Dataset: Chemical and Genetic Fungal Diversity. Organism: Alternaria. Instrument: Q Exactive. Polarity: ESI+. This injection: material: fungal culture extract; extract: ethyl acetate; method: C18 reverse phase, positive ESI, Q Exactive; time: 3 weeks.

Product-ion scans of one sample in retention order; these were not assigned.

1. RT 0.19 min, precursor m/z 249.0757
67.054 21; 81.070 33; 95.085 47; 109.101 32; 121.101 16; 147.080 18; 151.039 20; 175.075 27; 177.091 32; 193.049 30
193.122 18; 203.070 49; 205.086 67; 217.049 15; 221.045 29; 221.080 100; 231.065 52; 249.074 51

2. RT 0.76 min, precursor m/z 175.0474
55.018 4; 56.965 8; 83.085 5; 86.096 4; 97.028 4; 100.075 5; 115.039 4; 122.036 5; 125.002 6; 130.065 5
131.041 12; 138.037 4; 148.042 14; 156.011 100; 156.046 5; 157.015 14; 158.006 7; 175.048 60

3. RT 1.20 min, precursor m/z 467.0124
130.026 8; 174.052 35; 202.964 15; 203.970 32; 218.042 84; 219.966 13; 226.038 9; 245.983 64; 271.961 85; 289.971 100
294.006 44; 295.012 28; 336.016 39; 337.022 37; 361.995 13; 363.003 28; 379.035 8; 405.012 15

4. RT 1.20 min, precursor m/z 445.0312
110.060 15; 134.060 42; 151.979 12; 181.989 14; 194.961 14; 205.989 18; 222.992 13; 224.000 100; 242.010 20; 267.989 13
272.023 21; 273.031 36; 296.023 35; 297.031 62; 314.033 15; 315.041 32; 339.041 18; 341.021 9

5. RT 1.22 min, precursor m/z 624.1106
56.965 10; 190.018 5; 208.028 44; 226.038 100; 244.049 7; 252.018 6; 299.070 4; 341.080 23; 359.091 11; 429.060 4

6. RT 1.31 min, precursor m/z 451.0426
187.999 29; 205.992 4; 206.009 18; 219.989 11; 223.999 16; 226.038 5; 230.010 100; 231.013 4; 248.020 48; 255.032 4
273.040 17; 274.000 24; 292.011 9; 321.052 26; 363.062 46; 364.087 7; 389.042 6; 406.092 4

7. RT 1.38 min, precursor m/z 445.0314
110.060 14; 134.060 48; 151.979 11; 181.989 15; 194.960 13; 205.989 16; 222.992 15; 224.000 100; 242.010 22; 267.990 14
272.024 19; 273.031 36; 296.023 31; 297.031 67; 314.033 16; 315.041 38; 339.041 18; 341.021 10

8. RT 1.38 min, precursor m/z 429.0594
56.965 21; 184.028 9; 190.016 4; 208.028 40; 214.107 6; 226.038 100; 227.042 6; 244.049 9; 249.054 3; 252.018 8
270.028 5; 341.080 10; 359.090 5

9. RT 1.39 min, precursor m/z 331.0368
121.028 20; 121.065 52; 149.059 44; 151.979 19; 166.979 13; 181.990 22; 192.994 19; 194.974 22; 205.008 24; 205.989 27
208.989 27; 223.004 100; 224.000 57; 246.021 39; 249.979 15; 266.981 22; 267.990 94; 291.006 15

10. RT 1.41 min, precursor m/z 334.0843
95.060 8; 158.973 8; 221.011 7; 239.022 5; 252.032 7; 257.023 7; 270.042 62; 271.043 4; 283.012 12; 287.034 22
288.052 87; 289.056 6; 291.181 16; 293.058 100; 294.062 9; 299.034 22; 311.068 26; 334.085 8

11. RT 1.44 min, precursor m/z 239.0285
62.982 10; 125.023 4; 139.039 3; 142.050 4; 153.091 10; 167.044 4; 177.054 6; 180.101 3; 181.085 6; 198.112 100
239.029 13

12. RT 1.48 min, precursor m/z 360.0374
116.107 3; 216.123 2; 257.089 8; 360.037 100

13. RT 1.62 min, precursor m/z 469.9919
218.973 5; 236.984 5; 320.013 4; 345.991 100; 346.994 12; 364.002 28; 407.991 32; 408.996 4; 426.004 5; 469.992 55

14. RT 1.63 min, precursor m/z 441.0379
103.061 7; 221.012 4; 317.038 100; 318.041 12; 335.048 17; 336.053 4; 379.038 29; 380.042 3; 441.039 36

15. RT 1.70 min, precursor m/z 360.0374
116.107 3; 216.123 2; 257.089 7; 360.037 100

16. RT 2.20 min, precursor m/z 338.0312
90.948 3; 102.091 6; 121.064 4; 133.065 4; 155.031 6; 194.974 4; 207.010 10; 219.028 7; 223.005 100; 224.008 6
235.004 3; 240.966 7; 250.999 22; 269.010 16; 297.005 25; 315.075 5

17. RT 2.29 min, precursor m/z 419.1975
161.054 6; 193.081 5; 205.080 54; 237.107 13; 249.107 100; 250.109 6; 419.199 17

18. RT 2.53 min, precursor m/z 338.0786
130.065 5; 139.072 4; 188.037 6; 209.044 11; 212.036 13; 219.028 7; 228.031 6; 230.047 48; 231.066 6; 240.966 4
246.042 12; 256.026 19; 257.045 3; 274.037 100; 275.037 7; 297.052 10; 303.051 5

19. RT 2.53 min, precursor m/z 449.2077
135.044 8; 161.054 7; 173.054 26; 205.080 50; 217.080 9; 231.065 7; 237.107 25; 249.107 100; 387.171 62; 388.173 7
408.127 3; 419.198 8

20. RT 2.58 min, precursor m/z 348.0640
113.060 9; 123.053 12; 151.039 13; 189.018 9; 191.067 21; 195.969 8; 213.979 68; 231.990 56; 264.979 15; 266.010 100
267.013 8; 284.021 91; 284.969 12; 302.031 21; 304.162 14; 307.037 81; 325.000 9; 325.047 23

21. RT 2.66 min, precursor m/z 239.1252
109.065 3; 125.023 4; 125.060 4; 139.039 3; 142.050 4; 153.091 10; 163.073 4; 179.082 4; 180.101 3; 181.086 6
198.112 100; 199.115 6; 222.148 4; 239.123 67

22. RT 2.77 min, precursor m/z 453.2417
151.072 74; 163.072 15; 165.088 54; 195.098 100; 196.102 4; 197.114 7; 227.125 24; 271.151 7

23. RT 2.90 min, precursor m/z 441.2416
139.072 7; 151.072 25; 153.088 96; 163.072 6; 165.088 91; 177.088 6; 181.083 19; 183.099 69; 195.099 100; 196.102 5
207.098 4; 215.124 8; 225.109 5; 227.125 16; 239.124 5; 345.163 37; 377.189 5; 409.216 6

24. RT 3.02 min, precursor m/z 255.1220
95.049 10; 97.065 33; 123.044 100; 127.075 9; 141.054 15; 142.050 8; 159.080 10; 173.096 26; 177.091 11; 191.106 93
198.112 25; 201.091 16; 209.114 28; 210.112 58; 219.101 80; 227.139 16; 237.111 51; 238.107 18

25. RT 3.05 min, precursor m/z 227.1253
151.072 15; 165.088 100; 167.070 26; 191.106 4; 195.099 22; 210.112 7; 227.126 4

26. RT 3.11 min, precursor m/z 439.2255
139.072 5; 151.072 48; 153.088 25; 163.072 52; 165.088 66; 177.088 10; 181.083 12; 183.099 15; 195.098 100; 207.098 9
213.109 8; 225.109 38; 227.125 19; 239.124 21; 257.135 6; 345.163 15; 357.163 5; 422.121 7

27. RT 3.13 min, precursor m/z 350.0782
158.973 3; 211.964 17; 225.020 3; 225.980 4; 229.974 5; 240.031 4; 250.015 8; 268.026 100; 269.030 7; 286.037 53
287.040 4; 291.042 7; 304.047 9; 307.165 4; 309.052 63; 310.056 6; 327.063 18; 350.079 10

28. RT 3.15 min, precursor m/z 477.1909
85.065 4; 113.059 4; 234.041 4; 252.054 13; 270.064 84; 271.068 7; 288.075 24; 293.081 5; 413.043 3; 418.153 100
419.156 14; 436.163 65; 437.167 7; 459.179 13; 459.272 4

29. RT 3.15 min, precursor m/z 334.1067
102.091 4; 120.057 15; 123.117 5; 142.029 5; 158.996 8; 177.007 13; 202.107 4; 215.031 3; 234.042 5; 252.053 13
270.064 100; 271.068 7; 288.075 49; 289.080 4; 293.081 17; 311.091 8

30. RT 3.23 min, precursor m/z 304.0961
113.059 8; 222.042 3; 240.053 16; 258.064 100; 259.068 5; 260.089 15; 276.075 26; 281.080 8

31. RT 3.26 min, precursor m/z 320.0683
127.039 12; 151.039 43; 158.974 6; 161.096 9; 179.106 20; 191.070 12; 193.049 8; 238.015 7; 256.026 65; 259.059 74
260.063 18; 274.037 69; 279.042 100; 280.045 8; 297.052 20; 301.070 23; 302.073 7; 320.069 11

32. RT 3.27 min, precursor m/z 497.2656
151.072 34; 163.072 14; 165.088 89; 177.088 5; 195.098 100; 196.102 4; 207.098 5; 227.124 6; 239.124 12; 241.140 4
258.064 4; 271.151 7; 289.161 5

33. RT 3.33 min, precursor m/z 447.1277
222.041 1; 240.053 4; 258.064 30; 259.066 2; 276.075 7; 281.080 2; 405.132 10; 406.084 1; 406.152 27; 407.156 3
423.141 1; 424.163 10; 425.165 1; 447.127 100

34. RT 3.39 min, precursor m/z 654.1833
195.098 3; 336.040 4; 345.016 5; 360.039 7; 377.042 9; 378.050 97; 379.053 8; 420.097 100; 421.100 10

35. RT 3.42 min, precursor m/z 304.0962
113.059 61; 151.039 5; 217.085 8; 222.042 4; 229.049 5; 235.060 3; 240.053 13; 243.065 4; 258.064 100; 259.067 5
261.075 17; 263.070 3; 276.075 25; 281.080 14; 287.055 4

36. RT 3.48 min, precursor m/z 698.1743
377.041 3; 378.049 50; 379.052 5; 420.096 100; 421.099 12; 425.090 4; 443.101 3; 453.085 4; 471.096 20

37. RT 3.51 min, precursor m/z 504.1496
125.059 4; 139.075 8; 167.070 6; 184.096 100; 185.100 5; 231.064 13; 243.064 9; 257.044 4; 267.170 5; 295.164 6
303.049 36; 304.052 3

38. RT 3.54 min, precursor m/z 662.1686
219.065 23; 231.065 6; 243.064 11; 245.044 5; 259.059 5; 261.075 100; 262.078 12; 263.054 29; 269.044 15; 277.070 6
287.054 6; 303.049 19; 304.053 7; 305.065 100; 306.068 15; 323.075 98; 324.079 13; 343.041 7

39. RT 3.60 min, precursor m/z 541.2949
151.072 11; 163.072 32; 165.088 81; 177.088 22; 195.098 100; 196.102 3; 207.098 25; 209.114 4; 239.124 32; 241.140 4
271.151 8; 283.151 13; 289.161 6; 301.161 4; 315.177 7; 452.127 5; 516.143 8

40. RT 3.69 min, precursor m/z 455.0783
259.074 4; 287.069 100; 288.074 18; 307.059 4; 315.064 82; 316.071 45; 317.076 6; 333.075 13; 437.068 3; 455.079 4

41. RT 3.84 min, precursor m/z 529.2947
151.072 13; 153.088 15; 163.072 23; 165.088 76; 177.088 88; 183.098 20; 195.098 90; 207.098 100; 209.114 12; 223.130 31
225.109 20; 237.109 13; 239.124 28; 241.140 10; 253.140 20; 283.150 52; 301.161 13; 433.215 17

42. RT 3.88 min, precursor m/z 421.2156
151.039 5; 198.112 1; 206.117 7; 224.128 5; 290.138 6; 300.077 3; 302.083 2; 319.188 2; 359.221 1; 363.107 2
364.115 2; 385.200 2; 402.196 2; 403.210 40; 404.213 5; 421.219 100

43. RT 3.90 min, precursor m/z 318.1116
148.075 7; 236.057 4; 254.069 13; 272.080 100; 273.083 6; 290.090 27; 295.096 12

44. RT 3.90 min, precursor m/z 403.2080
86.096 4; 155.067 5; 177.999 1; 188.070 2; 197.128 3; 198.131 2; 237.075 1; 245.150 1; 253.100 2; 254.103 2
263.161 25; 264.164 2; 301.033 1; 304.126 1; 358.128 7; 385.199 2; 386.122 2; 403.208 100

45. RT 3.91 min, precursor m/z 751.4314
247.166 29; 387.213 100; 388.217 14

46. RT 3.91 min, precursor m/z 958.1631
287.069 62; 288.073 9; 289.049 27; 307.059 29; 315.064 90; 316.071 26; 325.070 39; 333.075 48; 343.041 8; 371.036 35
389.047 18; 399.031 38; 417.041 30; 425.068 24; 435.052 100; 436.055 12; 453.062 27; 471.073 40

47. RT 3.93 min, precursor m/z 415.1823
162.016 3; 163.024 100; 164.027 3; 174.052 4; 203.091 5; 218.078 12; 220.094 7; 234.109 3; 330.154 6; 331.162 34
355.161 3; 373.172 36; 374.175 4; 415.179 30

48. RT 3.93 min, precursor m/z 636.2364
124.039 4; 138.091 2; 180.101 5; 278.049 13; 401.080 2; 439.133 15; 440.136 3; 442.084 6; 456.149 5; 457.143 63
458.146 10; 472.130 3; 636.237 100

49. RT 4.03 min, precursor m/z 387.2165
86.096 3; 151.037 3; 163.036 21; 229.156 34; 246.154 5; 247.166 100; 248.170 9; 369.203 60; 370.206 7

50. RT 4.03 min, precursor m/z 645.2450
336.003 16; 345.016 6; 374.055 5; 392.065 100; 393.068 10; 448.128 91; 449.131 11

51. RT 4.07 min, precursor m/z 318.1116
236.057 4; 254.069 13; 272.080 100; 273.083 7; 290.090 27; 295.096 12

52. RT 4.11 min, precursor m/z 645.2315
336.003 18; 345.016 6; 350.055 3; 374.055 5; 392.065 100; 393.068 10; 448.128 83; 449.131 11

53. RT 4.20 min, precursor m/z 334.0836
158.973 8; 161.096 3; 176.984 3; 252.030 6; 270.042 64; 271.044 5; 288.052 70; 289.055 6; 293.057 100; 294.060 9
311.068 21; 317.080 7; 334.083 18

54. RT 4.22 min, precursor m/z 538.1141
141.054 4; 178.083 40; 208.040 32; 209.047 17; 210.055 3; 265.046 4; 293.041 6; 310.044 26; 311.051 35; 425.016 5
478.091 5; 494.123 5; 496.102 100; 497.106 15; 538.112 15

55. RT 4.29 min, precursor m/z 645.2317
336.003 16; 345.016 7; 374.055 4; 392.065 100; 393.068 10; 448.128 90; 449.131 11

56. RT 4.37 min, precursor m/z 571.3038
163.072 19; 165.088 13; 177.088 80; 178.092 3; 195.098 19; 207.098 100; 208.102 4; 225.109 12; 239.124 13; 253.140 8
269.135 8; 283.151 54; 284.153 3; 301.161 17; 315.176 5; 571.311 8

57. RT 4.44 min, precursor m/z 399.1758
151.036 33; 163.036 6; 168.102 6; 177.052 7; 196.094 8; 215.070 23; 227.140 3; 233.080 7; 241.120 2; 245.151 37
246.154 3; 259.130 33; 260.133 3; 342.060 4; 345.205 2; 353.074 3; 357.171 4; 399.176 100

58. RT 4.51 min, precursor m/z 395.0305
74.096 75; 109.101 4; 145.101 4; 198.112 17; 274.047 4; 305.010 8; 312.977 7; 330.989 88; 331.992 9; 348.999 85
349.036 9; 350.003 8; 354.005 100; 355.008 11; 372.015 8; 376.115 12; 377.117 4; 395.032 19

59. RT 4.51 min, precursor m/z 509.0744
217.049 4; 222.058 4; 243.064 3; 272.066 4; 273.074 5; 315.031 5; 315.169 3; 330.988 3; 331.997 4; 347.992 12
348.999 5; 383.009 5; 396.997 8; 414.002 4; 452.004 5; 453.013 69; 454.016 8; 509.075 100

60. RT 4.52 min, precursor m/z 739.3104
243.082 14; 251.036 18; 259.077 19; 261.093 11; 267.031 39; 293.083 100; 294.085 10; 329.082 8; 362.117 57; 375.087 36
383.129 12; 393.098 36; 401.139 35; 419.148 71; 420.151 10; 442.166 12; 542.232 28; 739.310 65

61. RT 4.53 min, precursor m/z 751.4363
247.166 33; 387.213 100; 388.216 14

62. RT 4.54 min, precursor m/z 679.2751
161.096 5; 179.106 21; 237.079 27; 255.090 15; 255.135 4; 273.075 5; 283.132 5; 301.143 4; 319.153 9; 343.026 6
359.115 38; 360.119 4; 377.126 100; 378.129 11; 395.136 5; 400.142 10; 539.230 4; 679.276 56

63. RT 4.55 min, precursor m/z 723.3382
237.079 37; 255.090 21; 263.131 5; 343.150 16; 359.115 44; 377.126 100; 378.129 11; 395.136 5; 400.142 18; 401.232 6
402.235 8; 403.172 7; 403.217 18; 421.188 11; 443.246 12; 583.292 42; 584.295 7; 723.338 94

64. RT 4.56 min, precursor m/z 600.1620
272.080 4; 282.075 4; 326.047 6; 342.042 5; 370.036 10; 381.053 5; 427.058 52; 428.061 7; 445.069 100; 446.072 14
460.235 11; 473.133 16; 474.138 4; 479.125 11; 507.121 13; 582.152 4

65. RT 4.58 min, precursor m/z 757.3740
203.104 5; 343.150 20; 401.193 4; 437.214 100; 438.217 18

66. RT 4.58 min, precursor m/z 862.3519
336.003 13; 345.015 5; 374.054 4; 392.065 94; 393.068 11; 448.127 100; 449.130 14; 665.248 3

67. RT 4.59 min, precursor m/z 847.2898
171.149 19; 199.144 26; 217.097 12; 238.154 13; 256.180 11; 302.149 24; 312.170 53; 330.180 13; 358.037 12; 358.211 11
376.049 17; 378.050 51; 415.058 20; 415.233 100; 416.236 21; 433.068 35; 434.113 72; 434.204 27

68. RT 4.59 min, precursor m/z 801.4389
247.166 32; 387.213 100; 388.216 14; 434.206 6; 437.214 47; 438.217 8

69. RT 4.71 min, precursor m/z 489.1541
278.982 4; 334.995 3; 336.003 20; 345.015 10; 350.054 4; 374.055 5; 391.057 4; 392.065 100; 393.068 11; 448.127 73
449.131 11

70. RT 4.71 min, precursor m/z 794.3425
228.059 10; 230.075 28; 258.069 40; 307.013 24; 335.008 14; 336.004 14; 370.121 21; 391.070 45; 392.067 100; 393.070 12
400.131 10; 437.215 22; 439.230 56; 448.127 71; 449.130 11; 457.190 8; 597.237 94; 598.240 25

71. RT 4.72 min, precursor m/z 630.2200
198.112 4; 291.018 3; 335.008 19; 336.005 5; 347.080 14; 377.054 8; 378.050 15; 391.070 32; 392.068 24; 432.122 3
433.117 100; 434.115 29; 448.128 16

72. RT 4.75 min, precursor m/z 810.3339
274.064 26; 276.080 33; 294.091 26; 307.013 29; 308.070 9; 335.008 18; 352.112 10; 370.121 10; 391.070 52; 392.070 30
398.116 34; 416.127 79; 417.130 12; 448.128 9; 473.185 60; 474.188 10; 613.231 100; 614.234 23

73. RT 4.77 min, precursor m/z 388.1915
178.083 65; 179.087 9; 247.167 9; 319.108 6; 327.166 11; 328.169 4; 345.177 100; 346.181 34; 388.190 36

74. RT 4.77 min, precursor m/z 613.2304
228.059 16; 272.049 16; 274.064 50; 276.080 58; 290.059 15; 294.090 38; 307.013 66; 335.008 34; 352.112 17; 363.075 15
370.122 15; 391.070 81; 392.077 31; 398.116 42; 416.127 100; 417.131 14; 473.185 79; 613.231 51
